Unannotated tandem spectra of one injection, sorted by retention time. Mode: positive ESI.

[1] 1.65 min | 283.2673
#m/e, INTENSITY
93.0094, 0.60
139.1072, 0.54
146.0122, 0.35
215.1046, 0.51
218.0040, 0.50
221.0322, 0.51
221.7873, 0.32
223.1038, 1.00
224.1021, 0.52
242.9726, 0.38
244.9496, 0.46
247.2442, 0.50
267.1110, 0.51
281.1433, 0.53

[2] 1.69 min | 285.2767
#m/e, INTENSITY
165.0879, 0.29
167.1810, 0.35
187.0426, 0.33
189.1278, 0.30
210.8179, 0.46
223.0924, 0.44
225.1100, 0.37
225.2176, 0.43
226.1713, 0.29
253.2159, 0.30
257.2379, 0.33
266.2625, 0.43
283.2527, 0.35
285.2768, 1.00

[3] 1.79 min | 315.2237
#m/e, INTENSITY
135.0023, 0.35
149.0603, 0.32
222.0451, 0.34
222.1371, 0.35
223.0189, 0.39
223.1001, 0.31
224.0990, 0.33
224.9817, 0.30
295.2542, 0.30
299.0725, 0.29
299.1104, 0.34
304.0664, 0.29
313.1878, 0.31
315.2213, 1.00

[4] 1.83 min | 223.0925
#m/e, INTENSITY
88.0039, 0.16
96.9386, 0.18
111.9785, 0.19
116.9715, 0.23
124.0071, 0.19
127.9742, 0.20
137.9737, 0.25
142.9693, 0.19
164.0769, 0.20
165.0010, 0.20
174.9846, 0.23
180.1237, 0.27
207.0925, 0.17
223.0929, 1.00

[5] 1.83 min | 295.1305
#m/e, INTENSITY
102.0900, 0.09
120.0810, 0.14
121.0814, 0.10
130.0479, 0.10
140.0400, 0.11
160.1308, 1.00
161.1369, 0.11
166.0918, 0.09
195.0079, 0.11
211.9899, 0.12
235.1051, 0.09
280.0630, 0.10
293.2437, 0.41
293.2759, 0.13

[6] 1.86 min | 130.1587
#m/e, INTENSITY
98.9792, 0.31
115.0488, 0.30
128.0937, 0.28
130.1571, 1.00

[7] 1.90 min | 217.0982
#m/e, INTENSITY
128.0485, 0.49
128.9848, 0.41
144.0816, 1.00
145.0842, 0.46
146.1901, 0.31
155.0628, 0.49
173.1021, 0.41
181.0892, 0.35
183.1011, 0.42
183.1438, 0.40
184.1011, 0.31
203.1194, 0.55
208.1449, 0.59

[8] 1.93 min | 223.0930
#m/e, INTENSITY
97.9681, 0.11
107.1378, 0.12
143.9586, 0.11
152.9623, 0.11
164.0031, 0.11
178.1634, 0.13
179.0358, 0.09
182.9501, 0.13
193.0731, 0.13
194.1281, 0.16
201.0374, 0.15
221.0323, 0.11
221.1118, 0.13
223.0931, 1.00

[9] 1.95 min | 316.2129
#m/e, INTENSITY
112.8796, 0.23
114.0881, 0.26
129.0663, 0.28
143.9825, 0.30
176.0815, 0.36
188.0620, 0.28
216.1214, 0.46
223.0933, 0.27
225.0445, 0.26
226.0697, 0.35
254.0275, 0.32
286.1508, 0.33
307.1560, 0.32
316.2174, 1.00

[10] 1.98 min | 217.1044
#m/e, INTENSITY
123.0426, 0.30
130.9974, 0.22
137.8381, 0.24
144.0798, 1.00
145.0997, 0.33
153.0889, 0.35
155.0627, 0.23
165.0956, 0.32
173.0785, 0.25
183.1012, 0.22
183.1275, 0.27
184.1065, 0.20
193.0009, 0.27
215.1278, 0.36

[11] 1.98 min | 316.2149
#m/e, INTENSITY
82.8903, 0.27
137.0052, 0.28
161.0977, 0.33
176.0893, 0.39
183.1410, 0.32
189.0128, 0.33
216.9443, 0.26
224.0960, 0.26
237.2244, 0.32
243.0810, 0.35
263.0928, 0.28
277.1398, 0.30
300.1748, 0.29
316.2113, 1.00

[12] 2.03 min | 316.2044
#m/e, INTENSITY
98.9534, 0.65
102.0880, 0.84
145.9904, 0.77
149.0578, 0.68
177.0837, 0.66
205.0612, 0.65
211.0115, 0.76
216.1185, 1.00
223.1139, 0.89
251.0860, 0.61
258.1004, 0.65
281.1664, 0.68
286.0529, 0.92
300.1645, 0.61

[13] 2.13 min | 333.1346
#m/e, INTENSITY
106.0488, 0.67
122.0426, 0.54
137.0570, 1.00
139.0488, 0.62
167.0646, 0.59
168.0733, 0.52
169.0701, 0.63
209.0073, 0.51
245.0866, 0.61
252.0837, 0.48
274.0608, 0.51
283.1021, 0.56
291.0157, 0.54
305.0981, 0.57

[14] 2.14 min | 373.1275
#m/e, INTENSITY
110.0704, 0.57
112.0903, 0.51
116.0714, 0.28
179.1157, 0.40
197.1231, 0.39
208.9815, 0.28
223.2123, 0.37
225.1133, 0.33
228.1332, 0.50
300.0786, 0.37
307.0620, 0.40
313.0930, 0.27
313.1740, 0.54
373.1247, 1.00

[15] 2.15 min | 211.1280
#m/e, INTENSITY
99.9518, 0.41
107.0472, 0.44
110.0683, 0.43
113.0193, 0.39
117.0706, 1.00
125.0732, 0.41
126.0902, 0.46
149.1163, 0.41
169.0029, 0.36
181.0412, 0.34
195.1211, 0.54
209.0074, 0.36
209.0699, 0.42
211.1245, 0.35

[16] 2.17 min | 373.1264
#m/e, INTENSITY
155.0752, 0.41
185.0746, 0.33
199.2496, 0.33
215.1309, 0.32
219.0337, 0.28
222.9328, 0.33
237.0592, 0.33
250.9506, 0.33
313.1317, 0.33
327.1139, 0.44
349.1523, 0.36
357.2117, 0.36
371.0154, 0.32
373.1211, 1.00

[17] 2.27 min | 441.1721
#m/e, INTENSITY
167.0165, 0.32
180.9875, 0.38
225.1012, 0.41
241.1333, 0.34
243.0439, 0.33
257.0940, 0.34
271.1429, 0.37
281.1031, 0.35
319.0509, 0.32
330.0791, 0.32
347.6996, 0.33
389.1250, 0.42
397.0955, 0.32
441.1671, 1.00

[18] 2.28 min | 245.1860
#m/e, INTENSITY
109.0683, 0.49
112.0249, 0.56
129.0663, 0.78
132.1000, 0.49
145.0279, 0.57
157.8133, 0.71
184.7769, 0.51
197.0168, 0.55
198.1330, 1.00
211.1324, 0.48
214.9995, 0.50
225.0714, 0.49
227.1242, 0.52
245.1846, 0.53

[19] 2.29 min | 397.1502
#m/e, INTENSITY
167.0654, 0.87
185.0475, 0.35
218.1861, 0.40
219.0189, 0.32
221.0735, 0.38
275.0269, 0.31
346.7207, 0.38
352.1223, 0.29
363.1378, 0.29
364.1625, 0.35
378.1989, 0.39
394.9372, 0.43
395.1685, 0.29
397.1476, 1.00

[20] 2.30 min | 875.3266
#m/e, INTENSITY
237.1081, 0.24
395.1626, 0.20
397.1436, 0.20
400.0834, 0.24
445.9847, 0.23
477.0838, 0.20
501.1537, 1.00
501.1921, 0.37
501.2784, 0.22
607.6440, 0.25
654.6738, 0.27
690.5314, 0.33
711.3537, 0.23
786.6004, 0.27

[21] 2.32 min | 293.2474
#m/e, INTENSITY
103.0534, 0.16
116.0027, 0.16
119.0469, 0.15
144.9919, 0.16
159.9706, 0.17
160.0663, 0.16
160.1326, 1.00
160.1561, 0.29
161.1380, 0.26
193.0176, 0.15
211.0116, 0.16
212.9732, 0.15
237.9085, 0.16
273.0797, 0.15

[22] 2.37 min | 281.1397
#m/e, INTENSITY
120.8910, 0.34
137.0915, 0.33
149.0992, 0.35
181.1180, 0.35
188.0810, 0.38
197.0084, 0.35
213.0953, 0.44
221.0697, 0.34
223.1021, 0.34
241.9406, 0.37
247.2347, 0.32
260.1829, 0.30
261.1275, 0.32
281.1372, 1.00

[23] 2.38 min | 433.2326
#m/e, INTENSITY
140.0385, 0.50
143.1025, 0.40
168.0055, 0.39
207.1383, 0.45
231.1760, 0.47
241.1487, 0.42
256.1219, 0.45
257.1197, 0.39
266.1099, 0.39
284.1241, 0.66
302.1395, 1.00
302.1641, 0.42
343.1869, 0.40
356.1255, 0.54

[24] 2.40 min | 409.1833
#m/e, INTENSITY
207.0640, 0.11
219.1190, 0.08
229.1261, 0.11
263.1349, 0.08
289.1378, 0.10
320.1006, 0.08
329.2012, 0.10
331.1286, 0.08
346.0614, 0.08
347.1099, 0.09
354.2279, 0.09
364.1967, 0.09
365.3180, 0.10
409.1841, 1.00

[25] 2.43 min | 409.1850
#m/e, INTENSITY
130.0493, 0.17
138.9502, 0.14
183.1195, 0.20
248.1273, 0.21
261.1692, 0.15
262.7701, 0.15
279.1412, 0.14
326.6674, 0.16
351.1816, 0.19
365.1656, 0.15
373.1187, 0.16
373.1956, 0.21
406.8147, 0.16
409.1842, 1.00

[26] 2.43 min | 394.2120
#m/e, INTENSITY
106.0487, 0.38
183.1087, 0.32
185.1665, 0.45
194.8328, 0.50
195.1023, 0.36
215.0665, 0.36
307.0825, 0.45
335.1530, 0.35
353.1535, 0.32
357.1854, 0.50
378.3419, 0.41
386.2213, 0.50
392.2403, 0.45
394.2142, 1.00

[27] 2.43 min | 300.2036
#m/e, INTENSITY
104.0518, 0.72
116.9865, 0.74
142.0640, 1.00
159.1310, 0.80
177.1234, 0.80
189.1277, 0.69
193.1392, 1.00
218.1243, 0.70
229.1259, 0.84
239.2358, 0.92
250.1565, 0.92
257.2515, 0.80
285.1146, 0.72
285.2255, 0.69

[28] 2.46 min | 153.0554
#m/e, INTENSITY
106.0733, 1.00
110.0201, 0.25
120.0216, 0.87
123.0845, 0.81
124.8572, 0.38
124.9573, 0.81
125.0608, 0.71
149.0116, 0.62
151.0959, 0.81

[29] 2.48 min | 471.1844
#m/e, INTENSITY
129.0007, 0.25
195.0885, 0.22
281.1465, 0.33
283.1121, 0.50
283.1497, 0.35
283.1873, 0.29
293.1140, 0.24
320.0791, 0.22
325.2482, 0.24
406.1007, 0.20
446.2620, 0.25
465.9265, 0.33
469.1697, 0.42
471.1868, 1.00

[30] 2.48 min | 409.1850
#m/e, INTENSITY
181.0517, 0.13
194.0946, 0.13
197.0447, 0.15
210.0846, 0.17
217.0851, 0.18
225.0444, 0.16
227.1031, 0.18
268.0832, 0.16
280.0364, 0.18
287.0569, 0.13
313.3182, 0.16
321.2087, 0.13
379.2135, 0.16
409.1842, 1.00

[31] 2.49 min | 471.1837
#m/e, INTENSITY
140.0457, 0.16
165.0190, 0.15
219.0631, 0.12
243.0836, 0.13
247.0190, 0.14
312.1394, 0.13
329.2301, 0.18
367.0814, 0.12
412.2562, 0.13
455.2621, 0.13
468.2753, 0.12
469.1609, 0.22
469.3889, 0.24
471.1837, 1.00

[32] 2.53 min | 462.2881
#m/e, INTENSITY
111.1189, 0.35
175.0768, 0.39
187.1147, 0.44
247.1323, 0.38
249.1348, 0.37
265.1476, 0.90
299.1347, 0.35
346.6541, 0.36
371.0729, 0.47
385.4633, 0.35
420.6793, 0.46
445.2127, 0.59
445.2601, 0.55
462.2839, 1.00

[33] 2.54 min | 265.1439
#m/e, INTENSITY
117.0714, 0.31
134.1390, 0.25
142.0832, 0.26
145.0951, 0.30
151.0717, 0.32
203.1026, 0.25
207.1017, 0.30
217.1234, 0.27
223.0339, 0.25
224.0337, 0.26
229.1232, 0.24
242.0770, 0.28
244.9029, 0.25
265.1401, 1.00

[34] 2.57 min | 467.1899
#m/e, INTENSITY
139.0372, 0.16
198.0659, 0.15
240.9822, 0.15
253.1055, 0.17
277.0839, 0.16
282.1354, 0.15
291.0872, 0.13
295.1691, 0.14
296.1478, 0.17
310.1806, 0.14
409.0783, 0.18
409.1991, 0.14
411.2508, 0.15
467.1856, 1.00

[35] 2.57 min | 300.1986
#m/e, INTENSITY
102.0881, 0.30
141.0721, 0.21
160.1899, 0.21
183.9960, 0.23
185.1126, 0.20
193.1412, 0.40
202.1055, 0.22
202.1395, 0.26
221.0826, 0.21
249.0659, 0.26
263.1351, 0.21
283.1949, 0.22
285.1408, 0.21
300.1970, 1.00

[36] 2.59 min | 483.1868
#m/e, INTENSITY
111.0183, 0.46
122.0954, 0.43
137.0595, 1.00
137.0823, 0.52
153.1236, 0.46
159.1187, 0.44
179.0145, 0.47
198.0435, 0.54
202.0800, 0.46
250.0782, 0.55
315.1212, 0.79
318.7953, 0.43
459.3862, 0.49
478.8556, 0.51

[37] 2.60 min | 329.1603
#m/e, INTENSITY
107.0490, 0.74
117.0685, 0.30
127.1023, 0.39
149.0960, 1.00
157.0719, 0.32
207.1071, 0.51
209.2520, 0.42
216.1129, 0.33
233.0754, 0.44
240.0902, 0.38
248.2154, 0.34
265.0659, 0.32
293.1689, 0.35
313.0614, 0.34

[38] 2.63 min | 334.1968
#m/e, INTENSITY
92.8848, 0.13
147.0753, 0.19
149.0629, 0.13
160.1330, 1.00
175.0726, 0.14
175.0937, 0.13
191.0596, 0.12
212.9763, 0.14
247.1656, 0.33
249.1694, 0.12
257.1424, 0.27
270.1451, 0.53
316.1866, 0.19
334.2002, 0.27

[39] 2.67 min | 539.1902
#m/e, INTENSITY
136.0704, 0.16
164.0794, 0.17
166.0867, 0.18
182.0492, 0.17
193.0480, 0.18
232.0968, 0.18
272.0973, 0.19
293.1310, 0.22
297.1672, 0.23
439.2478, 0.22
471.7741, 0.18
487.2618, 0.24
518.5389, 0.21
539.1830, 1.00

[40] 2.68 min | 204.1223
#m/e, INTENSITY
123.1200, 0.29
132.1032, 0.25
137.0309, 0.36
143.1054, 0.23
153.0472, 0.40
158.1187, 1.00
159.0758, 0.29
159.1160, 0.41
161.0953, 0.25
162.0616, 0.29
163.0436, 0.31
174.0959, 0.28
186.0964, 0.25
189.0074, 0.27

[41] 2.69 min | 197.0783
#m/e, INTENSITY
109.0641, 0.38
123.0405, 0.48
131.0043, 0.71
153.0521, 0.54
164.1432, 0.32
195.0913, 0.33
197.0796, 1.00

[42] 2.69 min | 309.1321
#m/e, INTENSITY
97.0366, 0.24
159.0733, 0.24
191.0815, 0.37
204.1560, 0.23
234.0812, 0.24
250.2637, 0.30
251.0924, 0.23
265.0301, 0.23
265.1337, 0.47
290.2522, 0.23
291.1106, 0.26
293.0391, 0.24
307.1137, 0.24
309.1280, 1.00

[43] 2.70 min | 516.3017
#m/e, INTENSITY
129.1092, 0.33
193.1172, 0.28
211.1012, 0.39
257.1390, 0.29
273.1292, 0.31
283.1599, 0.34
304.2643, 0.28
394.0951, 0.32
452.0911, 0.34
462.0770, 0.32
475.1996, 0.36
499.2735, 1.00
511.6105, 0.30
514.5496, 0.35

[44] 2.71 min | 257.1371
#m/e, INTENSITY
111.0787, 0.14
154.0830, 0.16
171.0841, 0.13
193.0840, 0.14
197.0801, 0.18
198.0826, 0.20
199.0703, 0.14
213.0721, 0.14
224.0842, 0.14
237.0193, 0.15
238.2249, 0.14
254.7766, 0.14
255.1214, 0.24
257.1354, 1.00

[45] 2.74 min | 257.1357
#m/e, INTENSITY
97.0660, 0.17
99.0426, 0.17
127.1090, 0.16
139.0511, 0.20
173.1597, 0.20
181.0518, 0.16
183.0334, 0.20
199.0866, 0.21
205.0841, 0.23
225.1072, 0.19
239.1317, 0.19
250.7645, 0.19
255.1200, 0.53
257.1357, 1.00

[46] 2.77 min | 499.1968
#m/e, INTENSITY
134.0514, 0.14
151.0404, 0.56
153.0275, 0.15
171.9102, 0.17
191.0706, 0.17
259.1151, 0.15
292.1166, 0.14
303.0090, 0.16
314.0973, 0.18
320.0970, 0.20
405.1228, 0.16
438.3559, 0.18
456.1455, 0.19
499.1954, 1.00

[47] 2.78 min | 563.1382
#m/e, INTENSITY
125.0532, 0.42
156.0160, 0.38
158.9706, 0.36
263.1416, 0.38
307.1644, 0.38
309.1721, 0.38
349.1860, 0.78
415.2074, 0.38
472.2979, 0.42
538.1125, 0.42
543.3020, 0.64
545.3038, 0.62
560.3243, 1.00
563.1369, 0.85

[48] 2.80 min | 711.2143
#m/e, INTENSITY
119.8540, 0.22
263.1158, 0.25
273.0406, 0.24
283.0889, 0.22
365.0901, 0.32
450.2020, 0.25
620.7043, 0.25
629.0471, 0.26
658.2640, 0.26
667.3840, 0.25
690.1660, 0.25
709.0765, 0.25
709.4098, 0.43
711.2121, 1.00

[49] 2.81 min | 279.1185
#m/e, INTENSITY
132.8881, 0.67
139.1099, 0.68
153.0941, 0.51
156.0707, 0.54
209.0908, 0.63
221.0382, 0.58
221.0966, 0.92
235.1328, 0.68
237.0868, 0.51
243.9447, 0.55
255.1231, 0.54
277.1368, 0.55
277.1766, 0.67
279.1195, 1.00

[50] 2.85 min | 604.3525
#m/e, INTENSITY
199.0979, 0.30
238.1205, 0.32
335.0841, 0.28
355.1575, 0.35
405.1925, 0.37
406.1932, 0.39
407.6906, 0.30
424.2134, 0.32
573.7271, 0.27
574.6904, 0.27
587.3181, 1.00
588.3365, 0.61
602.1914, 0.44
604.3547, 0.54

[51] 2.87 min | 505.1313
#m/e, INTENSITY
110.0391, 0.18
177.1158, 0.23
195.1610, 0.18
213.1798, 0.22
225.1432, 0.17
246.0848, 0.18
265.1127, 0.37
266.0714, 0.18
269.1291, 0.19
309.0811, 0.20
449.0543, 0.23
471.5716, 0.22
495.4544, 0.27
505.1308, 1.00

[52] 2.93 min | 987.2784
#m/e, INTENSITY
129.1048, 0.23
162.0263, 0.22
344.1170, 0.31
505.1295, 1.00
506.1392, 0.24
507.1462, 0.24
521.1121, 0.23
644.9086, 0.26
748.7389, 0.23
789.5675, 0.23
866.9830, 0.26
920.0529, 0.24
952.8591, 0.26
984.1599, 0.23

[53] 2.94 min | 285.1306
#m/e, INTENSITY
93.0652, 0.17
113.0617, 0.19
123.0407, 0.16
147.0362, 0.18
163.0693, 0.19
166.9782, 0.17
192.0735, 0.17
221.1597, 0.17
225.1075, 0.27
265.1429, 0.26
283.1100, 0.17
283.1515, 0.22
283.1795, 0.21
285.1289, 1.00

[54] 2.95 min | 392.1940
#m/e, INTENSITY
88.1255, 0.49
105.0695, 0.43
131.0501, 0.43
137.0650, 0.56
151.0988, 0.44
153.0302, 0.63
167.0656, 0.46
181.0467, 0.49
235.1086, 0.44
237.0962, 0.43
260.1472, 0.77
261.1582, 0.51
373.1964, 0.44
392.1916, 1.00

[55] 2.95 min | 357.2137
#m/e, INTENSITY
123.0451, 0.13
162.0771, 0.16
180.0920, 0.14
215.8908, 0.14
216.1233, 0.16
227.1837, 0.14
250.1495, 0.13
278.2115, 0.14
290.1137, 0.13
299.1454, 0.13
314.0880, 0.13
339.2944, 0.13
355.2078, 0.19
357.2158, 1.00

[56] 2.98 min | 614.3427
#m/e, INTENSITY
136.0754, 0.17
158.1037, 0.14
181.0468, 0.16
252.9095, 0.15
289.0030, 0.16
345.1815, 0.19
371.1962, 0.14
383.1815, 0.16
452.1513, 0.15
470.2548, 0.21
560.6562, 0.16
570.1346, 0.14
612.0979, 0.19
614.3444, 1.00

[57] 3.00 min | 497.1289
#m/e, INTENSITY
134.9447, 0.30
153.0523, 0.27
168.0419, 0.20
181.0507, 1.00
182.0502, 0.22
183.9124, 0.24
199.0601, 0.43
221.1744, 0.20
243.1186, 0.23
271.0941, 0.22
325.0853, 0.27
331.1434, 0.20
452.2059, 0.21
495.2696, 0.25

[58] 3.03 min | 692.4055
#m/e, INTENSITY
181.0559, 0.85
283.1155, 0.66
308.1787, 0.59
321.1232, 0.64
351.1706, 0.60
433.1008, 0.64
525.3011, 0.58
535.7095, 0.58
567.8027, 0.70
613.2740, 0.62
625.1195, 0.63
651.5560, 0.86
675.3723, 1.00
676.3870, 0.91

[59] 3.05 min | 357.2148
#m/e, INTENSITY
90.9026, 0.27
179.0677, 0.30
181.0412, 0.28
182.1918, 0.28
209.1771, 0.32
225.0267, 0.46
250.1510, 0.84
282.0819, 0.31
286.1223, 0.41
296.1408, 0.30
297.9965, 0.27
310.0649, 0.29
339.1145, 0.27
357.2113, 1.00

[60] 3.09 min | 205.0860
#m/e, INTENSITY
102.0479, 0.21
108.9728, 0.20
115.0506, 0.41
116.0586, 0.23
127.0552, 0.38
145.0645, 0.68
147.0430, 0.23
149.0410, 0.27
160.0564, 0.21
171.0790, 0.25
173.0572, 1.00
175.0348, 0.39
190.0600, 0.58
205.0866, 0.59

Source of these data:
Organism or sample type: Homo sapiens
Instrument: maXis
Sample: material: skin swab; method: electrospray ionization (positive), C18 reverse phase, maXis Impact; extract: ethanol-water (1:1); clinical group: healthy
Study: 3D molecular analysis of skin surface -man -Woman. MS/MS Data
